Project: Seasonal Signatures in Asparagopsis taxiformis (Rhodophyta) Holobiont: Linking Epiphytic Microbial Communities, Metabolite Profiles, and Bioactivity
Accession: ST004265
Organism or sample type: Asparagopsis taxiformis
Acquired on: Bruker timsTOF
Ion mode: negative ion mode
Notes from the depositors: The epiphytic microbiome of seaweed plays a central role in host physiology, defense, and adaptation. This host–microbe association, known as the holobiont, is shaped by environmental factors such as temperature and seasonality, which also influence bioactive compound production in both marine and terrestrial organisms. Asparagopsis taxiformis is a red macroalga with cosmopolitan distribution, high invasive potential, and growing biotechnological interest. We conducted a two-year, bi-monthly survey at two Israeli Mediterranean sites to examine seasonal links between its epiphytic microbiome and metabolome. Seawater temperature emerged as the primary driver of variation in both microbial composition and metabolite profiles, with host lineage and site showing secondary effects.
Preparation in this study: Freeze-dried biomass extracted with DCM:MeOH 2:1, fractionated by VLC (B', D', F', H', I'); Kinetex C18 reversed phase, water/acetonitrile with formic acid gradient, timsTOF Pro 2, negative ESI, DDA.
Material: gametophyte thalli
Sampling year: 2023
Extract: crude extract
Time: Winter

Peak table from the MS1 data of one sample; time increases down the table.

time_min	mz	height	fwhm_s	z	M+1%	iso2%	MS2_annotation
9.29	612.4309	1.8e4	6	-	-	-
9.32	596.4360	7.6e4	11	1	36	-
9.32	813.4830	2.9e4	8	1	49	17
9.32	658.2782	2.6e4	19	1	28	5
9.32	672.2937	1.5e4	17	1	30	-
9.32	577.4150	1.3e4	11	1	32	-
9.32	654.4776	1.1e4	11	1	39	-
9.32	686.5044	8.2e3	8	1	42	-
9.35	589.4149	2.5e4	9	1	34	-
9.35	467.2872	2.1e4	60	1	33	13
9.38	307.2648	1.2e5	6	1	22	-
9.38	789.4831	6.4e4	8	1	48	18
9.38	454.2738	7.4e3	38	-	-	-
9.38	496.2826	4.0e3	24	-	-	-
9.38	367.3588	3.9e3	22	-	-	-
9.42	839.4988	3.6e5	8	1	50	17
9.42	686.3094	1.3e5	24	1	28	6
9.42	640.3037	7.3e3	24	1	30	-
9.42	476.2760	4.2e3	24	-	-	-
9.45	700.3249	4.8e4	24	1	32	7
9.45	516.2888	8.9e3	22	-	-	-
9.48	269.2492	1.2e5	17	1	18	2
9.48	453.2715	2.3e4	34	-	-	-
9.48	815.4986	1.3e4	9	1	43	-
9.48	777.4840	7.9e3	8	-	-	-
9.48	561.4196	7.1e3	7	-	-	-
9.48	586.4519	3.8e3	9	-	-	-
9.51	610.4522	2.9e4	7	1	38	-
9.51	598.4513	2.0e4	7	1	39	13
9.51	547.4055	1.3e4	13	1	36	-
9.51	313.0793	5.2e3	13	-	-	-
9.51	637.4804	4.1e3	9	-	-	-
9.51	223.0287	3.8e3	20	-	-	-
9.54	591.4309	3.3e4	9	1	35	-
9.54	239.0602	1.2e4	17	-	-	-
9.54	691.4560	8.1e3	7	-	-	-
9.54	559.4051	6.4e3	7	-	-	-
9.57	604.4337	5.0e3	9	-	-	-
9.60	765.4833	1.1e6	7	1	43	14
9.60	242.1768	2.8e4	13	-	-	-	C13H24NO3-
9.60	614.4471	5.0e3	13	-	-	-
9.60	165.0410	4.5e3	15	-	-	-
9.63	791.4991	3.1e5	7	1	45	15
9.63	612.4674	2.2e4	7	-	-	-
9.63	575.4340	2.1e4	7	-	-	-
9.66	841.5135	2.0e4	7	1	52	-
9.66	573.4204	1.6e4	6	-	-	-
9.66	509.2620	4.5e3	121	-	-	-
9.69	624.4677	7.9e4	8	1	40	-
9.69	600.4676	2.2e4	8	1	39	-
9.69	157.1237	1.5e4	13	-	-	-
9.69	561.4204	1.3e4	9	-	-	-
9.72	295.2649	1.2e5	13	1	22	2
9.72	651.4964	9.7e3	9	1	37	-
9.72	817.5149	5.0e3	8	-	-	-
9.76	658.2782	3.4e4	13	1	29	5
9.76	672.2937	1.5e4	13	-	-	-
9.76	867.5304	7.0e3	6	-	-	-
9.76	605.4463	5.3e3	8	-	-	-
9.79	779.4991	2.1e4	7	-	-	-
9.79	616.4630	1.2e4	7	-	-	-
9.79	720.2954	7.0e3	13	1	30	-
9.79	743.4876	5.1e3	7	-	-	-
9.82	638.4832	1.2e5	7	1	41	12
9.82	661.4516	1.6e4	5	1	41	-
9.82	614.4835	6.8e3	7	-	-	-
9.82	369.3019	4.9e3	9	-	-	-
9.82	134.8948	4.4e3	100	-	-	-
9.82	628.4640	4.3e3	7	-	-	-
9.85	575.4355	3.1e4	8	1	44	-
9.88	796.4060	1.1e4	7	-	-	-
9.90	839.5896	9.3e3	20	1	60	16
9.90	825.5737	7.1e3	26	1	46	18
9.96	283.2647	8.4e5	8	1	19	2
9.96	613.5606	1.8e4	8	1	44	-
9.98	793.5145	2.3e5	6	1	48	15
10.00	819.5299	2.5e4	6	1	52	18
10.03	658.2781	4.7e4	10	1	30	5
10.03	672.2940	1.8e4	10	1	28	-
10.03	656.4932	1.4e4	7	-	-	-
10.03	741.5166	1.0e4	11	1	46	-
10.03	769.5003	5.3e3	8	-	-	-
10.06	719.4874	3.0e4	9	1	43	-
10.06	763.4642	1.6e4	6	-	-	-
10.06	777.4797	1.5e4	8	1	49	-
10.06	682.5099	1.3e4	6	-	-	-
10.06	405.2867	5.6e3	59	-	-	-
10.09	309.2805	1.2e5	8	1	23	-
10.09	827.4956	7.2e4	8	1	49	15
10.09	813.4802	6.6e4	8	1	51	16
10.09	803.4512	1.2e4	8	1	55	49
10.09	451.2937	9.1e3	117	-	-	-
10.13	745.5028	1.5e4	11	1	43	-
10.16	686.3094	9.0e4	16	1	29	6
10.16	700.3249	3.2e4	16	1	30	6
10.16	313.0791	2.1e4	6	-	-	-
10.16	165.0412	1.0e4	6	-	-	-
10.16	239.0604	4.8e3	11	-	-	-
10.19	395.3899	1.0e4	31	1	33	-
10.22	550.4484	8.0e3	9	1	34	-
